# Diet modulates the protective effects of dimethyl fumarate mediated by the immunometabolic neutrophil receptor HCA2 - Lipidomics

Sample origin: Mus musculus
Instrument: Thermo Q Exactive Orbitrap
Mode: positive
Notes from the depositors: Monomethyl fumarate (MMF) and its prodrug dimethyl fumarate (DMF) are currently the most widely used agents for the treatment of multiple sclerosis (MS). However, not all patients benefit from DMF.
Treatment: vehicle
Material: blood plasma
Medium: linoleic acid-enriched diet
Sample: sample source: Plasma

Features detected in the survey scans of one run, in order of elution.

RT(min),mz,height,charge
18.16,698.630,1.5e7,1
18.16,812.677,1.3e7,1
18.16,817.632,1.2e7,1
18.16,729.601,7.5e6,1
18.16,724.646,6.8e6,1
18.16,507.441,1.7e6,1
18.16,833.607,1.4e6,1
18.16,719.559,1.2e6,1
18.16,647.559,7.0e5,1
18.16,1411.200,7.0e5,-
18.16,745.575,6.0e5,1
18.16,966.755,5.3e5,1
18.16,661.556,3.4e5,-
18.21,1068.351,1.9e6,1
18.21,894.694,4.2e5,1
18.24,838.693,3.0e6,1
18.24,800.677,2.5e6,1
18.24,843.648,2.5e6,1
18.24,805.633,2.5e6,1
18.24,863.674,1.7e6,1
18.24,889.688,9.1e5,1
18.24,1203.336,7.4e5,1
18.24,1202.337,6.1e5,-
18.24,1020.826,4.6e5,-
18.24,1036.768,3.8e5,1
18.29,858.720,2.1e6,1
18.29,1419.269,1.2e6,1
18.29,784.701,1.0e6,1
18.29,644.632,6.7e5,-
18.29,1338.296,6.1e5,1
18.29,1367.239,4.7e5,1
18.29,811.722,4.7e5,-
18.29,922.723,4.3e5,1
18.34,634.650,5.2e6,1
18.34,1469.264,3.4e6,1
18.34,770.700,2.4e6,1
18.34,782.687,2.1e6,1
18.34,622.650,2.0e6,1
18.34,730.707,1.5e6,1
18.34,750.661,1.5e6,1
18.34,884.736,1.4e6,1
18.34,787.643,1.2e6,1
18.34,846.730,1.1e6,1
18.34,748.718,7.4e5,1
18.34,944.790,5.1e5,-
18.34,949.746,3.9e5,1
18.34,1004.811,3.8e5,1
18.34,1447.285,3.4e5,1
18.34,1567.337,3.1e5,-
18.39,869.662,1.5e7,1
18.39,833.583,3.4e6,-
18.39,1612.231,3.1e6,1
18.39,840.685,2.9e6,1
18.39,854.676,2.1e6,1
18.39,808.702,1.8e6,1
18.39,885.636,1.4e6,1
18.39,713.550,1.4e6,1
18.39,633.522,1.3e6,1
18.39,853.682,1.1e6,-
18.39,755.616,9.7e5,1
18.39,696.686,9.2e5,1
18.39,835.587,7.4e5,-
18.39,914.723,5.8e5,-
18.39,1562.242,4.9e5,-
18.39,906.729,3.2e5,1
18.43,941.806,8.0e5,1
18.43,718.668,6.6e5,1
18.43,1481.267,6.4e5,1
18.48,686.642,8.3e6,1
18.48,664.660,2.6e6,1
18.48,687.569,1.7e6,1
18.48,990.788,1.6e6,1
18.48,1012.771,9.0e5,1
18.48,1588.253,8.3e5,1
18.48,968.825,7.0e5,1
18.48,1034.752,6.1e5,1
18.48,898.722,5.5e5,-
18.48,1007.816,3.9e5,-
18.53,646.650,5.8e6,1
18.53,820.649,2.8e6,-
18.53,772.716,2.1e6,-
18.53,750.732,2.1e6,-
18.53,809.606,1.9e6,-
18.53,650.645,1.4e6,1
18.53,839.670,6.2e5,-
18.53,1564.267,5.4e5,-
18.53,628.639,5.2e5,-
18.53,544.444,3.4e5,-
18.62,854.742,9.2e6,1
18.62,859.696,4.7e6,1
18.62,834.716,2.0e6,1
18.62,353.048,9.5e5,-
18.67,721.632,1.4e7,1
18.67,759.588,7.7e6,1
18.67,739.607,6.9e6,-
18.67,785.585,6.1e6,1
18.67,753.670,5.7e6,1
18.67,1506.212,4.8e6,-
18.67,1480.201,4.3e6,1
18.67,811.599,3.1e6,1
18.67,467.373,3.0e6,-
18.67,780.684,2.7e6,1
18.67,1143.368,1.8e6,-
18.67,810.716,1.7e6,1
18.67,1497.185,1.7e6,1
18.67,775.557,1.3e6,-
18.67,947.578,1.1e6,-
18.67,265.252,8.6e5,-
18.67,353.298,8.1e5,-
18.67,359.802,7.7e5,-
18.71,733.573,1.1e7,1
18.71,738.729,9.0e6,1
18.71,1454.199,3.5e6,1
18.71,1428.182,3.4e6,1
18.71,779.687,2.7e6,-
18.71,921.562,1.9e6,-
18.71,892.794,1.5e6,-
18.71,837.735,9.8e5,-
18.71,992.802,9.2e5,-
18.71,910.747,7.5e5,-
18.76,524.475,1.2e7,1
18.76,465.393,1.2e7,1
18.76,890.721,5.2e6,1
18.76,411.346,3.9e6,-
18.76,895.675,1.3e6,-
18.76,828.592,7.0e5,-
18.80,1485.299,1.4e7,1
18.80,577.518,8.3e6,-
18.80,1511.316,7.2e6,1
18.80,636.664,7.1e6,1
18.80,747.650,2.9e6,1
18.80,837.618,2.4e6,-
18.80,603.532,2.3e6,-
18.80,579.525,1.1e6,-
18.80,1540.267,1.1e6,1
18.85,1542.287,6.5e6,1
18.85,575.502,5.6e6,1
18.85,786.606,4.6e6,1
18.85,573.487,3.8e6,-
18.85,1328.190,3.3e6,1
18.85,1354.203,3.1e6,1
18.85,666.674,2.6e6,-
18.85,601.518,2.3e6,1
18.85,619.600,1.8e6,1
18.85,654.638,1.8e6,1
18.85,805.702,1.8e6,-
18.85,806.696,1.7e6,1
18.85,611.597,1.4e6,-
18.85,1566.286,1.1e6,1
18.85,774.666,6.6e5,-
18.85,637.612,5.9e5,-
18.85,688.657,5.8e5,-
18.85,1432.255,4.6e5,-
18.85,906.775,4.3e5,-
18.85,1534.249,4.0e5,-
18.85,658.645,3.9e5,-
18.90,633.579,6.9e6,1
18.90,819.646,4.5e6,-
18.90,1380.221,4.1e6,1
18.90,491.409,4.0e6,1
18.90,659.594,3.3e6,1
18.90,593.586,2.8e6,1
18.90,1406.235,2.1e6,-
18.90,628.623,2.0e6,-
18.90,860.734,1.9e6,1
18.90,1592.303,7.4e5,-
18.90,1068.855,3.3e5,-
18.93,1568.301,1.9e6,1
18.93,812.624,1.0e6,-
18.93,1042.842,8.2e5,1
18.93,1478.259,7.4e5,-
18.93,1594.317,7.0e5,1
18.93,793.632,6.4e5,-
18.93,832.713,4.9e5,-
18.93,546.460,3.7e5,-
18.98,916.740,2.3e6,1
18.98,802.694,1.6e6,1
18.98,700.658,1.5e6,1
18.98,921.695,1.3e6,1
18.98,660.666,1.1e6,1
18.98,807.647,1.1e6,1
18.98,599.503,9.2e5,-
18.98,635.538,8.1e5,1
18.98,678.676,5.4e5,-
19.02,711.569,2.3e6,-
19.02,942.757,1.4e6,1
19.02,947.710,8.0e5,1
19.02,1018.821,7.1e5,1
19.02,1040.802,3.4e5,-
19.07,858.730,1.8e6,1
19.07,1217.388,1.0e6,1
19.07,1351.374,9.8e5,1
19.07,1479.262,8.6e5,1
19.07,701.606,7.8e5,1
19.07,1216.387,7.3e5,-
19.07,517.425,6.2e5,1
19.07,1053.810,5.5e5,-
19.07,865.769,5.2e5,-
19.07,1106.873,3.7e5,1
19.07,1049.858,3.5e5,-
19.12,871.679,1.8e7,1
19.12,845.663,1.7e7,1
19.12,731.616,1.7e7,1
19.12,757.632,1.3e7,1
19.12,509.457,4.3e6,1
19.12,535.472,2.6e6,1
19.12,481.425,2.2e6,-
19.12,887.653,1.8e6,1
19.12,886.750,1.7e6,1
19.12,670.635,1.5e6,1
19.12,861.638,1.4e6,1
19.12,689.586,1.4e6,1
19.12,865.688,1.4e6,-
19.12,507.441,1.3e6,1
19.12,1467.262,1.1e6,-
19.12,1580.306,1.1e6,1
19.12,891.704,1.0e6,-
19.12,747.591,9.9e5,1
19.12,1504.275,9.8e5,1
19.12,1530.290,9.2e5,1
19.12,773.607,7.6e5,1
19.12,1554.288,6.6e5,1
19.12,453.394,6.1e5,-
19.12,1606.321,5.6e5,1
19.12,1452.245,5.5e5,1
19.12,1644.336,5.4e5,1
19.12,1384.218,5.1e5,-
19.12,1618.318,5.0e5,-
19.12,1670.348,4.4e5,1
19.12,453.430,4.4e5,-
19.12,1132.888,4.0e5,1
19.12,1426.230,4.0e5,1
19.12,696.651,3.7e5,1
19.12,908.743,3.7e5,1
19.12,370.355,3.6e5,-
19.12,1696.363,3.1e5,-
19.16,675.590,3.9e6,1
19.16,798.731,2.9e6,1
19.16,758.739,2.3e6,1
19.16,968.770,2.1e6,1
19.16,735.569,1.4e6,1
19.16,973.727,1.2e6,1
19.16,828.709,1.1e6,1
19.16,776.750,1.1e6,1
19.16,833.664,9.0e5,1
19.16,913.770,8.0e5,-
19.16,972.822,6.7e5,1
19.16,874.727,6.6e5,1
19.16,917.718,6.1e5,-
19.16,977.778,5.5e5,1
19.16,567.441,3.9e5,-
19.16,998.840,3.9e5,-
19.16,623.504,3.6e5,-
19.21,836.734,3.1e6,1
19.21,810.719,1.9e6,1
19.21,824.746,1.2e6,1
19.21,784.755,9.8e5,1
19.21,802.761,4.9e5,1
19.21,1020.834,3.5e5,1
19.21,900.741,3.1e5,1
19.25,892.740,1.3e7,1
19.25,897.695,8.3e6,1
19.25,778.693,5.4e6,1
19.25,783.648,3.9e6,1
19.25,815.671,1.0e6,-
19.25,913.670,7.3e5,1
19.25,561.488,3.8e5,1
19.30,918.754,8.3e6,1
19.30,923.710,5.5e6,1
19.30,809.663,1.5e6,1
19.30,841.688,1.2e6,-
19.30,895.741,8.8e5,1
19.30,939.685,5.7e5,1
19.30,680.692,4.0e5,-
19.30,702.674,3.6e5,-
19.30,687.569,3.5e5,-
19.30,900.703,3.3e5,-
19.35,778.764,2.4e6,1
19.35,800.746,2.2e6,-
19.35,826.759,1.2e6,-
19.35,969.836,9.5e5,1
19.35,995.856,4.8e5,1
19.35,899.766,4.8e5,1
19.35,885.695,4.2e5,-
19.39,887.729,7.3e6,1
19.39,949.725,6.2e6,1
19.39,863.652,2.7e6,1
19.39,1620.335,1.8e6,1
19.39,838.641,1.7e6,-
19.39,1672.368,1.5e6,-
19.39,804.780,1.2e6,-
19.39,890.780,7.9e5,-
19.39,884.746,6.4e5,-
19.39,915.668,4.2e5,-
19.39,1722.382,3.3e5,1
19.43,944.769,1.5e7,1
19.43,882.775,9.0e6,1
19.43,1571.323,8.3e6,-
19.43,1596.333,5.9e6,1
19.43,804.706,2.9e6,1
19.43,908.792,2.2e6,1
19.43,800.683,1.7e6,-
19.43,543.440,1.5e6,-
19.43,599.503,1.4e6,-
19.43,571.472,8.1e5,1
19.48,787.620,9.9e6,1
19.48,994.784,1.8e6,-
19.48,912.765,1.6e6,-
19.48,860.732,1.6e6,1
19.48,1591.375,1.5e6,1
19.48,822.790,1.1e6,-
19.53,749.664,1.1e7,1
19.53,807.717,5.7e6,1
19.53,839.637,4.1e6,1
19.53,1562.275,3.5e6,1
19.53,862.749,2.4e6,1
19.53,1510.260,2.4e6,1
19.53,782.700,2.4e6,-
19.53,1536.272,2.3e6,-
19.53,810.599,1.3e6,-
19.53,975.606,1.3e6,-
19.57,761.605,7.1e6,1
19.57,603.534,7.0e6,1
19.57,775.679,4.5e6,1
19.57,813.619,3.7e6,-
19.57,1537.271,3.7e6,1
19.57,1588.294,2.6e6,-
19.57,1622.342,2.4e6,1
19.57,706.613,1.3e6,-
19.57,934.807,8.0e5,-
19.62,552.506,4.3e6,1
19.62,938.779,1.9e6,-
19.62,1484.243,1.5e6,1
19.62,1617.393,1.4e6,1
19.66,1593.394,1.1e7,1
19.66,801.696,6.5e6,1
19.66,1619.408,4.8e6,1
19.66,830.721,3.2e6,1
19.66,865.647,2.4e6,1
19.66,834.726,1.7e6,-
19.66,1644.410,1.4e6,1
19.66,891.663,1.4e6,-
19.66,1001.626,1.2e6,-
19.66,906.750,7.6e5,-
19.66,739.661,6.0e5,-
19.71,1624.365,1.1e7,1
19.71,573.487,1.1e7,1
19.71,813.636,5.6e6,1
19.71,880.715,5.6e6,1
19.71,863.690,5.0e6,1
19.71,839.652,3.9e6,1
19.71,545.456,3.8e6,1
19.71,1648.362,3.5e6,1
19.71,918.807,1.2e6,-
19.71,1670.428,1.1e6,-
19.71,860.743,1.1e6,-
19.71,1696.443,7.5e5,-
19.76,975.740,6.3e6,1
19.76,1650.379,5.2e6,1
19.76,856.738,3.1e6,1
19.76,1674.378,2.3e6,1
19.76,885.672,2.3e6,-
19.76,1751.417,8.6e5,-
19.76,835.677,5.7e5,-
19.80,892.794,2.4e6,1
19.80,1700.395,2.1e6,1
19.80,661.610,1.4e6,-
19.80,861.693,1.2e6,1
19.85,729.636,3.9e6,1
19.85,940.796,2.2e6,1
19.85,915.685,2.1e6,1
19.85,1726.411,1.8e6,1
19.85,941.701,1.4e6,1
19.85,507.477,1.2e6,-
19.85,1777.433,9.1e5,-
19.85,1026.870,8.4e5,-
19.85,1508.304,7.3e5,1
19.85,1722.456,6.7e5,-
19.85,962.791,5.6e5,-
19.85,1802.437,4.7e5,1
19.89,873.693,1.2e7,1
19.89,811.678,1.0e7,1
19.89,481.461,6.5e6,1
19.89,563.503,5.0e6,1
19.89,888.764,4.5e6,1
19.89,724.681,3.3e6,1
19.89,535.472,3.2e6,1
19.89,914.780,3.2e6,1
19.89,507.440,3.1e6,-
19.89,509.456,2.9e6,1
19.89,1466.293,2.8e6,-
19.89,1586.352,2.7e6,1
19.89,481.425,2.6e6,-
19.89,852.777,2.2e6,-
19.89,1560.335,2.0e6,1
19.89,830.795,1.9e6,-
19.89,369.351,1.9e6,-
19.89,687.568,1.8e6,-
19.89,893.721,1.8e6,-
19.89,1441.283,1.7e6,-
